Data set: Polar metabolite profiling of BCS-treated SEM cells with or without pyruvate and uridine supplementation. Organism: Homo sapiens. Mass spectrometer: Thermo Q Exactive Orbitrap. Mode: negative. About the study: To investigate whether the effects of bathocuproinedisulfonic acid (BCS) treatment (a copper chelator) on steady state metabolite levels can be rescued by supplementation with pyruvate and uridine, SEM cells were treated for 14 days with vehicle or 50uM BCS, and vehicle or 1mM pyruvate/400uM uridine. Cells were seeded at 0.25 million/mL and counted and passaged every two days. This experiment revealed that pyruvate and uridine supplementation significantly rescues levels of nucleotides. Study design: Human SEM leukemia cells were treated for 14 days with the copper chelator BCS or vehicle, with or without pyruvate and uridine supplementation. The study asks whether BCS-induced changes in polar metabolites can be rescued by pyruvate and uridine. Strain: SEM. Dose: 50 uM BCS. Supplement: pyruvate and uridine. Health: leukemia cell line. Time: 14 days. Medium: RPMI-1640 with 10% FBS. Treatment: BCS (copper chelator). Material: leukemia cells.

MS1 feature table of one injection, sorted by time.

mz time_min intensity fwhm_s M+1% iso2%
363.038 11.11 6.8e5 20 14 -
368.008 11.11 1.2e5 12 - -
625.941 11.11 6.5e4 21 - -
289.115 11.11 2.6e5 8 - -
362.041 11.11 2.1e5 20 - -
131.035 11.11 2.0e5 84 - -
173.118 11.11 7.2e4 11 - -
178.992 11.11 6.8e4 71 - -
587.030 11.11 6.2e4 12 - -
92.025 11.11 6.0e4 17 - -
281.248 11.13 9.2e4 8 17 -
425.037 11.14 3.5e5 24 - -
213.007 11.14 1.7e5 14 - -
193.008 11.14 6.5e4 61 - -
549.938 11.14 6.2e4 21 - -
76.970 11.17 3.2e5 404 - -
88.988 11.17 3.1e5 6 - -
757.969 11.17 9.0e4 26 - -
388.966 11.17 8.7e4 28 - -
580.026 11.17 7.9e4 11 15 -
241.145 11.17 7.0e4 5 - -
103.040 11.17 6.9e4 67 - -
116.080 11.17 6.7e4 72 - -
172.142 11.17 5.7e4 32 - -
346.056 11.19 6.2e4 18 - -
319.044 11.19 5.9e4 17 - -
117.019 11.19 7.1e5 38 - -
372.003 11.19 2.7e5 11 17 -
135.035 11.19 1.9e5 20 - -
362.051 11.19 1.8e5 11 - -
261.966 11.19 7.6e4 17 - -
254.990 11.19 7.0e4 16 - -
173.045 11.19 6.1e4 6 - -
84.009 11.19 5.9e4 8 - -
241.012 11.21 2.8e5 9 - -
353.009 11.22 1.8e5 11 19 -
197.974 11.22 9.8e4 27 - -
111.045 11.22 5.7e4 49 - -
88.988 11.24 3.0e5 5 - -
88.040 11.24 7.8e4 26 - -
405.041 11.24 6.6e4 8 - -
113.036 11.24 5.7e4 9 - -
129.056 11.27 2.5e5 350 - -
108.004 11.27 2.0e5 46 - -
112.988 11.29 4.0e5 14 - -
404.028 11.29 6.4e4 23 - -
123.999 11.32 8.8e5 32 - -
197.911 11.32 1.1e5 9 - -
341.073 11.32 1.1e5 14 - -
135.026 11.34 1.1e5 6 - -
422.038 11.34 1.0e5 12 - -
362.996 11.36 6.7e4 15 - -
303.083 11.37 8.9e5 10 11 -
154.975 11.37 1.6e5 12 - -
184.986 11.37 1.6e5 17 - -
206.030 11.37 1.5e5 11 - -
197.999 11.37 9.6e4 55 - -
424.041 11.37 8.2e4 20 - -
78.959 11.37 8.1e4 34 - -
125.061 11.37 6.6e4 69 - -
533.087 11.37 5.7e4 9 - -
145.087 11.37 5.7e4 60 - -
335.006 11.39 1.8e5 8 - -
391.033 11.40 1.2e6 15 12 -
118.998 11.40 1.1e6 12 - -
143.108 11.40 1.0e6 12 - -
115.076 11.40 8.3e5 9 - -
99.009 11.40 6.4e5 107 - -
87.009 11.40 4.1e5 46 - -
285.073 11.40 3.4e5 9 11 -
390.036 11.40 3.3e5 6 - -
578.960 11.40 1.8e5 19 35 -
213.186 11.40 1.3e5 164 - -
175.017 11.40 1.0e5 11 - -
245.030 11.40 9.9e4 11 - -
295.031 11.40 8.3e4 6 - -
146.046 11.40 7.5e4 15 - -
303.017 11.40 6.5e4 8 - -
154.003 11.40 6.3e4 46 - -
225.149 11.40 5.9e4 5 - -
208.986 11.40 5.8e4 12 - -
129.019 11.42 1.2e6 26 - -
335.043 11.44 1.4e5 16 - -
402.011 11.45 3.6e5 13 11 -
149.009 11.45 2.9e5 14 - -
197.977 11.45 2.7e5 15 - -
198.986 11.45 2.1e5 82 - -
239.004 11.45 9.7e4 29 - -
235.046 11.45 6.7e4 10 - -
425.073 11.47 8.2e4 14 - -
365.035 11.47 7.3e4 17 - -
257.030 11.47 6.4e4 12 - -
211.134 11.47 5.9e4 61 - -
426.069 11.49 2.8e5 18 16 -
367.052 11.50 2.5e5 23 - -
197.914 11.50 1.3e5 6 - -
408.059 11.50 1.0e5 20 - -
112.999 11.50 8.3e4 127 - -
192.023 11.50 8.0e4 11 - -
221.082 11.50 6.9e4 9 - -
